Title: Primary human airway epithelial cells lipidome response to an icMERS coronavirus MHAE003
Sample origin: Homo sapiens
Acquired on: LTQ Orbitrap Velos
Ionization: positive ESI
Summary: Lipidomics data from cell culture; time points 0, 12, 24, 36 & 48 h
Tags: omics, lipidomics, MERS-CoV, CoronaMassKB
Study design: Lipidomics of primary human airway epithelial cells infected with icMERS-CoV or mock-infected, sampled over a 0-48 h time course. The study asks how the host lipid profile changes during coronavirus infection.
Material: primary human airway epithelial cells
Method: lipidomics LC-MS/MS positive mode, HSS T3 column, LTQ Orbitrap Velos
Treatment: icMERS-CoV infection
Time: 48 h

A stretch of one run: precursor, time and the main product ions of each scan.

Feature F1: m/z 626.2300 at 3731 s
221.0841	999
225.0429	844
239.0947	638
149.0448	602
223.0804	417
227.0388	369
295.1029	332
299.0618	293
297.1006	282
241.0913	255
301.0587	253
222.0843	252
226.0429	249
167.0552	226
240.0956	202
296.1038	169
281.0512	158
283.0471	132
151.0419	118
371.1211	112
300.0622	105
608.5924	87
357.0667	77
313.1135	75
282.0518	67
370.1241	66
369.1226	64
150.0440	62

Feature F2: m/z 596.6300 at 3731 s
578.8781	999
577.9255	170
579.9605	145
550.9189	104
560.8983	99

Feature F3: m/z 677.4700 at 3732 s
621.6353	999
565.5635	116
622.3773	59

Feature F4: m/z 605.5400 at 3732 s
586.8484	999
530.7191	683
587.7936	632
531.8167	383
548.7355	226
549.6879	201
135.1371	143
149.1935	140
512.7282	117
603.8907	116
529.7188	89
165.1962	89
574.8651	85

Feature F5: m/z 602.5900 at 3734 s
584.7713	999
572.7678	161
585.6703	34

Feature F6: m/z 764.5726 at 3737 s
184.0733	999
266.2841	712
294.3157	317
292.3000	226
185.0768	206
186.0777	96
102.1280	83

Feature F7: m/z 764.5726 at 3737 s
579.8561	999
184.2073	937
746.9723	869
746.0762	505
677.7770	273
748.0291	246
578.8319	228
706.8602	226
575.6757	205
708.9211	200
704.8820	187
577.7245	186
729.8889	178
640.9324	160
467.5530	154
639.8599	144
721.8755	117
708.0844	116
603.7999	104
666.0370	103
663.9227	99
729.0077	97
623.8184	91
688.8536	85
463.5659	84
464.5348	82
522.7523	75
424.0802	75

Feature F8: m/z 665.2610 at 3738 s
608.6165	999
646.8600	739
609.6237	610
647.8456	415
617.9341	258
552.5594	143
607.7059	140
628.9470	108
424.6826	104
629.8614	97
553.5337	70
618.8739	62
648.8581	53
606.8632	41
616.9261	34

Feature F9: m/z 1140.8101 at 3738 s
580.3995	999
1123.1427	720
566.7194	577
1081.2616	576
1101.9457	557
927.9772	546
1028.3306	504
508.2787	436
260.9819	429
963.1294	425
1052.7944	410
852.9585	406
1041.2222	403
902.7849	396
719.7698	365
893.3606	365
1124.1469	360
1105.9174	345
632.0225	344
785.1073	339
624.8232	334
667.8486	329
775.1094	327
603.6338	326
801.2297	315
640.9507	307
1111.3076	303
556.7057	284

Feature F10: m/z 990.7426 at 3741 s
973.1842	999
430.5238	422
931.1642	273
972.1807	250
719.2418	204
341.2579	193
948.1973	184
652.8680	183
707.8945	181
917.0059	178
879.1464	177
877.2195	171
940.0642	161
388.4352	159
829.1255	157
959.0658	151
690.6074	150
404.8010	150
974.0256	138
620.7709	124
496.2121	120
933.0959	118
648.7554	118
909.1165	116
868.4446	116
487.5123	112
493.6976	109
706.8639	105

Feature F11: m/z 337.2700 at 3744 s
263.3029	999
245.2924	985
319.3723	361
95.1327	276
175.1567	268
109.1281	237
165.2090	235
161.1698	204
135.1128	191
123.1332	183
149.1531	174
189.2104	173
133.0916	165
121.1441	163
179.1750	146
83.0832	88
81.1172	87
141.1445	76
111.0887	74
205.2485	71
247.3022	65
193.2396	62
199.2451	53
301.3628	51
153.1994	50
203.2314	50
246.2076	44
279.2594	43

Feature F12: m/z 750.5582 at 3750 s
184.0733	999
185.0770	231
186.0778	101
626.5826	85
120.9661	55
164.0081	48
694.5414	41
707.5101	30

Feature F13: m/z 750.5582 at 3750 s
707.7031	999
184.1597	811
694.7776	675
732.9067	649
626.7819	531
390.4450	300
731.9321	283
693.7330	200
609.8123	186
451.5038	150
692.7799	119
507.3119	115
185.1547	110
733.9799	106
663.8984	98
690.8268	96
649.8671	91
638.7113	91
361.3715	68
652.8286	67
715.8586	66
412.4317	58
186.0473	56
676.8613	56
608.9462	54
518.8578	53
624.6858	49
691.6559	48

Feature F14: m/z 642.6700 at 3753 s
297.3346	999
484.4994	841
470.4842	826
296.3312	800
469.4810	782
498.5154	780
526.5466	726
540.5621	721
512.5310	700
554.5782	683
483.4968	597
497.5129	541
511.5281	453
624.6570	437
525.5436	405
539.5590	391
298.3377	379
568.5933	294
553.5751	250
468.4742	172
456.4694	163
423.4763	157
455.4654	147
367.3775	145
623.6535	141
424.4815	135
608.6610	135
437.4915	123

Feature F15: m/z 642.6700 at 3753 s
624.8544	999
623.8798	722
469.6592	196
483.6567	179
511.7101	151
539.7570	137
586.6243	135
525.7384	131
540.7081	123
498.6787	119
484.6812	118
553.7630	110
512.7056	109
526.7146	108
554.7691	107
468.6588	78
496.7145	68
299.3640	60
300.3516	60
465.7495	59
452.6823	58
451.7929	51
568.7391	51
510.7313	50
466.8021	43
567.7778	40
524.7271	38
479.7584	36

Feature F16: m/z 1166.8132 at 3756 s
1149.1421	999
1150.0525	584
680.8542	439
527.5697	399
1055.1721	386
1080.3206	375
1061.5970	357
875.1448	343
978.5443	324
698.8822	315
936.8983	305
763.8651	296
590.8317	293
462.4440	288
564.5864	282
1091.6742	266
589.5094	262
687.9240	246
566.5632	228
1067.0773	216
956.5760	211
721.2128	210
755.7255	205
582.6456	202
524.5262	197
577.6934	195
911.9948	194
1114.3232	192

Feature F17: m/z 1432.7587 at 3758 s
1366.5784	999
1282.7473	902
1277.5463	774
1068.2920	756
845.1333	616
1142.0272	556
518.6677	543
925.5228	515
960.2008	498
1295.0028	479
1018.4979	450
907.8063	439
1096.2615	425
1380.3132	405
1284.4211	361
287.8358	334
1183.5613	311
1178.8342	310
728.7303	305
844.4757	276
971.5637	266
809.3866	264
1309.8857	260
634.5562	259
1201.3311	256
732.5229	253
918.1874	252
1010.0469	241

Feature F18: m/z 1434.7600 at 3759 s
1416.7419	999
1235.5654	247
946.3044	205
907.9639	185
1374.0106	147
436.2494	143
1054.2936	141
1069.0817	136
840.8093	132
373.6590	128
427.6768	116
472.4453	109
911.2823	101
1417.5334	94
688.1365	81
1089.3008	80
952.3397	80
694.5219	79
867.0532	74
803.8728	73
1016.5968	71
656.9221	70
905.5375	70
1274.6611	69
1296.1785	67
1381.6621	67
592.2751	66
1430.1993	64

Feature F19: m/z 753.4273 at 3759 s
709.8506	999
628.7946	977
710.8685	601
697.8599	590
735.8962	563
629.8704	477
696.7844	405
390.4718	368
734.9315	272
696.0187	136
736.9596	111
641.9474	103
695.0222	100
655.8885	99
694.0232	94
612.8016	89
625.9166	82
473.7498	79
640.8511	78
606.9114	73
480.8188	69
620.8064	66
627.8961	65
654.8425	63
692.7576	60
718.0912	58
584.9958	55
556.6692	55

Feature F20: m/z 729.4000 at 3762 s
390.4306	999
711.8165	869
710.9438	666
712.6947	504
391.4377	423
340.4118	210
342.1852	163
341.2153	82
710.1240	82
671.9296	78
343.1771	76
672.8472	64
693.9200	62
673.7859	60
344.2456	44
692.9744	39
598.6751	35
670.7212	34
597.8696	33
669.8142	30

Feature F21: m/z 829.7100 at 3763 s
184.1240	999
811.9276	460
185.0989	244
688.9246	121
811.0238	73
186.1049	72
770.8584	38
769.9288	36
687.9259	32

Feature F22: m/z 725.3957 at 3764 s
351.4310	999
708.4624	465
340.0778	214
707.4047	66

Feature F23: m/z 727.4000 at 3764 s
709.4913	999
710.6046	568
340.0918	337
333.3973	263
334.4016	258
341.1177	151
708.3931	126
342.1514	102
670.7997	64
707.2625	33

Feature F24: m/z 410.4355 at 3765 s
392.5846	999
393.6133	433

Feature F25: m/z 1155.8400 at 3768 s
1138.3276	999
1096.3154	744
550.8309	708
1028.1205	497
419.6905	413
596.1014	384
998.2825	347
650.9604	326
391.6566	322
755.8020	320
1002.2203	313
498.5937	309
718.9850	302
1062.4906	292
513.2532	289
730.2604	286
573.7156	276
706.1829	273
1044.0791	258
1074.0826	245
543.6970	225
740.9059	225
867.8613	223
1118.3241	218
878.4022	217
929.0822	195
787.0480	188
551.7499	155

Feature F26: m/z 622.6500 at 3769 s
604.8613	999
605.7963	74
603.8513	39

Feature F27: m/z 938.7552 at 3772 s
921.1832	999
568.8431	846
825.9392	546
878.9165	519
567.7867	507
569.8511	410
827.0093	406
841.0620	245
920.1934	206
783.9592	200
852.0129	197
625.9319	193
624.9175	152
863.0531	148
797.9886	138
561.7380	130
577.8400	126
870.1849	122
903.1102	119
566.9894	117
879.9945	117
703.0834	112
575.7706	108
502.7706	107
562.7753	97
852.9558	95
880.9962	94
559.7072	94

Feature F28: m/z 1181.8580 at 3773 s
840.8976	999
1021.0889	428
652.9662	334
1151.3999	330
556.6216	326
962.1877	275
1165.4731	272
576.5203	271
697.0010	266
1123.4819	264
1136.9340	261
1095.2235	260
648.6812	239
695.0999	234
822.8635	227
622.5620	207
851.0497	188
776.0195	183
657.7135	170
1070.8711	160
857.7205	156
695.8759	155
748.9539	153
920.4685	153
671.8054	141
1100.1685	138
843.8939	134
811.3909	128

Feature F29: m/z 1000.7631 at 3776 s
1000.7533	999
837.6945	35
838.7092	31
347.0959	26
345.8188	19
216.1752	18
277.8134	16
98.1009	16
873.5171	16
363.8915	16
383.4342	15
561.3503	15
530.0966	15
495.0175	15
159.2059	15
282.7935	14
554.6135	14
272.9444	14
980.2599	14
335.2060	13

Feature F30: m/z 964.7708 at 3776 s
482.5292	999
483.5331	334
280.2656	133
595.6242	101
404.2542	96
607.5543	93
308.2942	81
594.6183	76
606.5520	56
156.1393	49
311.2926	45
866.7670	35
884.1512	33
327.3367	30

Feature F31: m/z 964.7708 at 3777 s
482.7060	999
594.8250	674
483.7961	306
595.8090	283
947.1143	217
606.7638	140
607.7992	90
905.1323	71
946.1724	67
914.0601	60
947.9867	59
605.8700	58
577.4961	57
404.4139	50
809.9152	46
567.7714	44
880.1760	40
359.3207	39
587.6316	39
853.0822	36
575.8431	34
682.7953	33
358.3224	33
904.4556	31
886.1940	30

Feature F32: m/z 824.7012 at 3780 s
765.8661	999
683.8632	164
184.1577	140
764.8892	139
806.9937	106
641.8612	39

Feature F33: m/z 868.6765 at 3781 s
184.1526	999
683.8313	566
851.0408	195
781.9497	110
809.0118	99
812.8323	76
849.9729	72
184.9683	71
811.0430	70
770.8528	66
809.9515	65
679.8925	64
661.9554	60
756.9315	58
756.0529	54
604.4056	50
208.1606	49
523.7358	42
852.0182	36
589.6802	32
561.7566	30

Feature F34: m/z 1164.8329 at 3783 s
678.9099	999
1003.1088	591
660.9630	371
604.6547	126
841.1632	103
562.6086	84
1147.2317	74
1011.9532	71
965.2306	70
631.0631	69
725.7747	65
536.4203	65
1034.9973	56
1121.7119	53
798.2866	50
823.0415	49
619.9403	49
628.9258	46
677.1407	45
1117.5482	45
309.1504	44
293.3138	42
679.7139	42
1115.4536	41
421.6917	40
827.8641	39
756.8442	36
1070.7894	35

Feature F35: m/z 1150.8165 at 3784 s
548.6422	999
1133.4254	392
547.4613	283
664.9438	277
1017.5981	210
988.1434	184
989.1050	160
546.5826	158
522.3355	148
1119.1820	145
646.9272	132
501.5893	131
663.7762	129
1108.1658	126
564.6139	119
430.7605	116
869.8906	107
521.4551	105
1038.1890	98
1134.4160	98
662.9138	98
1117.2262	90
743.8755	90
456.7640	90
956.0763	88
628.9955	86
987.3391	83
1132.1334	82

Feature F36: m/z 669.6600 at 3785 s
651.8781	999
650.9466	234
613.6918	109
633.8765	69
652.5831	52

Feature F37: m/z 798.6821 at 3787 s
657.8524	999
780.9674	390
184.1613	331
739.8040	236
358.2324	75
340.2100	62
740.8778	55
781.8701	48
618.9837	43
738.9130	40
753.4480	35
763.9907	32

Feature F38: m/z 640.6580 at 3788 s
640.6612	999
622.6050	547
300.2899	401
282.2794	400
352.3940	333
264.2688	246
296.3313	242
510.5246	234
594.6180	202
580.6026	190
318.3005	178
524.5399	174
426.4308	166
566.5873	165
496.5092	162
340.3577	146
538.5555	145
552.5712	143
440.4468	141
604.5996	132
464.5197	97
265.2528	97
284.2949	63
454.4622	63
450.5038	57
380.4250	53
355.3808	49
270.2795	48

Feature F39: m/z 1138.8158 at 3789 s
1121.3123	999
653.1001	471
753.7045	380
1027.3605	372
603.7570	343
1013.7512	327
816.8793	322
899.0665	272
1079.1742	235
1083.1704	234
563.6503	227
983.2461	225
1111.6583	207
500.7816	206
994.9255	200
871.0271	195
620.7087	189
1094.6630	181
783.2076	178
988.1680	160
635.1304	153
726.2366	146
556.5396	141
840.1991	139
367.4357	121
526.4635	119
506.7359	116
803.0652	112

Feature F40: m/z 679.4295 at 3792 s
623.5338	999
567.4575	281
660.8809	92
661.8614	80

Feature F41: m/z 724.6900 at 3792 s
679.5850	999
706.9004	645
666.7776	468
705.9384	330
681.7860	211
707.8231	152
689.9863	129
538.7363	122
668.7576	101
667.7451	99
623.4388	97
390.4816	93
678.1469	72
508.7111	67
682.7280	58
680.3685	53
605.8903	40
688.8885	39
662.1760	38
468.6509	33
606.9104	31

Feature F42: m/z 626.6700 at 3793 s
607.9356	999
608.9454	296
589.9164	68

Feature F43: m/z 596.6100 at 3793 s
578.7951	999
577.9678	58

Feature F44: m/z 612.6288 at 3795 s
594.8109	999
578.8450	204
556.5621	153
357.3010	91
356.3528	86
355.0580	76
576.7856	74
555.6009	64
312.3752	58
593.8127	54
595.7070	44
552.7963	36
371.3472	31

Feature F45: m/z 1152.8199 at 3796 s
549.6349	999
548.5896	990
550.6041	556
1135.3624	309
1041.1704	224
870.0364	145
666.6230	140
1117.2531	116
829.2645	112
577.6215	107
1093.1417	106
564.5427	105
990.9873	92
542.6877	88
502.5589	87
720.0472	76
1059.2524	75
606.2251	72
578.7659	71
889.0616	70
383.2000	66
1118.3102	65
570.4117	63
957.0239	63
576.7007	62
728.9615	58
541.4932	56
351.2903	56

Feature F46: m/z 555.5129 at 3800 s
201.1590	999
499.4833	327
173.1206	239
537.6812	233
538.7750	182
536.7838	82
520.7201	69
219.1884	69
500.5403	56
429.4659	49
202.0140	48
457.4946	45
485.5688	42
471.5535	40
203.1689	34

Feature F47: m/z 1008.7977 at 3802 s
603.7594	999
991.3120	681
406.4636	519
977.2052	502
684.8616	307
897.1072	228
949.0323	195
768.5797	186
625.9247	153
951.3040	134
934.9625	132
670.6892	132
973.2513	129
583.7565	112
587.8557	110
925.0559	105
666.9070	103
701.5588	101
405.3799	100
904.1898	96
1000.1122	95
431.4410	88
671.8450	87
923.1104	85
907.1483	82
531.9259	82
896.1964	80
423.1811	79

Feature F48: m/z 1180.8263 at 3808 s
1162.8514	999
1163.6755	575
695.0787	528
941.0994	411
1121.4182	410
655.7345	387
1135.3750	379
1018.5328	326
857.1083	289
1092.1741	283
1164.5103	272
812.5222	266
531.6496	250
1068.1238	243
920.9528	240
676.8038	239
498.5592	219
803.0121	216
926.9856	211
522.4929	209
569.5031	200
1019.2189	197
811.0464	193
1093.1454	193
509.5303	191
777.1489	189
677.5808	182
1147.2228	181

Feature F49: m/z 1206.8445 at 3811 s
1045.1277	999
1044.0914	514
1189.3026	488
993.1384	208
1188.4583	186
1119.5419	182
1075.1531	164
1043.1603	150
881.8004	145
832.8339	144
1147.1289	144
566.8259	109
661.3853	101
527.2490	99
954.0868	95
744.6010	93
640.8817	89
603.7828	88
790.7841	88
794.9142	86
1046.3040	82
867.0486	79
1175.1321	76
894.9801	75
1145.2180	75
515.5634	75
1163.2618	75
576.3903	74

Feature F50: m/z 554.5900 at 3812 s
201.1822	999
537.7917	639
536.7609	280
535.8000	263
519.8301	256
173.1434	248
479.6705	63
219.2713	57
518.8548	56
201.9116	54
501.8226	51
499.6019	51
508.8365	42
506.8473	34
158.1735	33

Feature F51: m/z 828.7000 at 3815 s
184.1335	999
811.0463	459
687.8141	451
643.8715	172
185.1239	168
666.9672	144
811.8757	74
687.0491	63
769.9651	56
685.9601	50
769.0453	49
666.0369	41
741.7373	32
793.8551	32
